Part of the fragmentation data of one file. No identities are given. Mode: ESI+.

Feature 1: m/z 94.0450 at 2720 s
**Small** 58.9977 69.0314 71.0289 74.0321 82.0134 82.0389
**Large** 53.0184 62.0235

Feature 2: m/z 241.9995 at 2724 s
**Small** 84.9597 98.9778 116.9883 144.9833 153.0095 162.9939 190.9888 219.9848 223.9891 241.9997
**Large** 134.9989 200.9731 218.9836

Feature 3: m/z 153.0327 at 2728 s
**Small** 67.9345 68.9322 70.9798 84.0114 88.9903 102.0219 107.0007 107.9599 112.0061 120.0323 129.0205 148.0273
**Large** 42.0339 108.9611 109.9586 130.0166

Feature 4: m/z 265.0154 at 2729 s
**Small** 68.9822 86.9927 98.9778 116.9883 144.9833 153.0094 162.9939 197.9286 198.9243 223.9891 241.9183 242.9142 259.9290 260.9250
**Large** 134.9989 200.9731 218.9836 241.9997

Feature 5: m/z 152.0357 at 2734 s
**Small** 42.0339 69.9829 83.0146 86.9927 87.9935 100.0243 101.0252 102.0220 105.0033 106.0041 108.9610 111.0098 112.0062 128.0193 130.0166 147.0312
**Large** 107.9599 129.0205

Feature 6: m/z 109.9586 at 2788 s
**Small** 42.0339 65.9923 71.9404 77.9985 79.0180 83.0602 87.0042 89.0083 93.0447 109.9587
**Large** 68.9822 74.9976 82.0139 86.9928 98.0136 100.0244 105.0033

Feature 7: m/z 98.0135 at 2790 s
**Small** 54.9375 56.9869 84.0030 87.0044 87.0070 89.9508
**Large** 42.0339 56.9649 65.9924 71.9403 74.9977 89.0083 98.0136

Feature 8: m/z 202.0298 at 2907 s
**Large** 84.0807 185.0470

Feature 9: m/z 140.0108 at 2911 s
**Large** 140.0108

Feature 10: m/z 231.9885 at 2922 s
**Small** 188.0409
**Large** 231.9886

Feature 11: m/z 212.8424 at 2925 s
**Small** 94.9297 195.0627 195.0642 195.0658 196.0484
**Large** 212.8422

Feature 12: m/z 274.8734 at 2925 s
**Small** 190.9118 206.8856
**Large** 122.9244

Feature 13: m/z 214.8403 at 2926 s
**Small** 70.0652 94.9298 96.9279 114.0550 128.0709 187.0572 197.0529 198.0465
**Large** 214.8399 214.8415 214.8437

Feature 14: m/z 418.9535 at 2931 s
**Small** 250.8080 334.7696
**Large** 251.0309

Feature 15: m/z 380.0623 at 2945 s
**Small** 264.0509 290.0304 296.0412 296.8039 308.0412
**Large** 212.8421 362.0518 380.0622

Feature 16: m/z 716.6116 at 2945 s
**Small** 122.9246 124.9227 206.8861 222.9882 250.8078 290.8477 334.7694 386.7227 386.7309 424.6894 464.8503 502.6910
**Large** 212.8423 296.8040 380.7659 418.7306 464.7272

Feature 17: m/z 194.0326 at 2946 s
**Small** 108.9610
**Large** 194.0327

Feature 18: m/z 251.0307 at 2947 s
**Small** 118.9409 190.9984 209.0090
**Large** 251.0307

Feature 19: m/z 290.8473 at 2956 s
**Small** 206.8859
**Large** 122.9245

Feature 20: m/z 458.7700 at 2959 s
**Small** 212.8522 254.8624 290.8474 314.8836 374.9047
**Large** 122.9245 206.8859

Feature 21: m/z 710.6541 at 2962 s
**Small** 212.8421 212.8503 212.8526 222.9883 254.8625 374.8087 374.9010 455.9738 457.9688 458.7709
**Large** 122.9246 206.8860 290.8474

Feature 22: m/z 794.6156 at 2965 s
**Small** 212.8505 222.9885 292.8191 374.8083 542.7363
**Large** 122.9246 206.8859 290.8474 458.7705

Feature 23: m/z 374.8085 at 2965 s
**Small** 212.8520 222.9881 254.8624 290.8471 314.8835
**Large** 122.9245 206.8859

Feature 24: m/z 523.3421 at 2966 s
**Small** 60.0557 174.8846 196.0482 212.8421 213.0750 348.7678 348.9988 349.2309
**Large** 70.0652 175.1190

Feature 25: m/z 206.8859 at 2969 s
**Large** 122.9245

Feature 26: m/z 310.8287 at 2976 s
**Small** 226.8671 292.8181
**Large** 174.8960 212.8519

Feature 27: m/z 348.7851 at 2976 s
**Large** 212.8521

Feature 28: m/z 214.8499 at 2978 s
**Small** 70.0652 94.9298 96.9279 114.0546 128.0695 128.0710 187.0571 187.0583 197.0519 198.0464
**Large** 214.8503

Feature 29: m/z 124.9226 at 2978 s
**Small** 84.9597
**Large** 40.9613 124.9226

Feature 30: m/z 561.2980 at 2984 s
**Small** 175.1191 196.0484 222.9882 251.0310 386.7276 386.9559 387.1856
**Large** 212.8421 213.0749
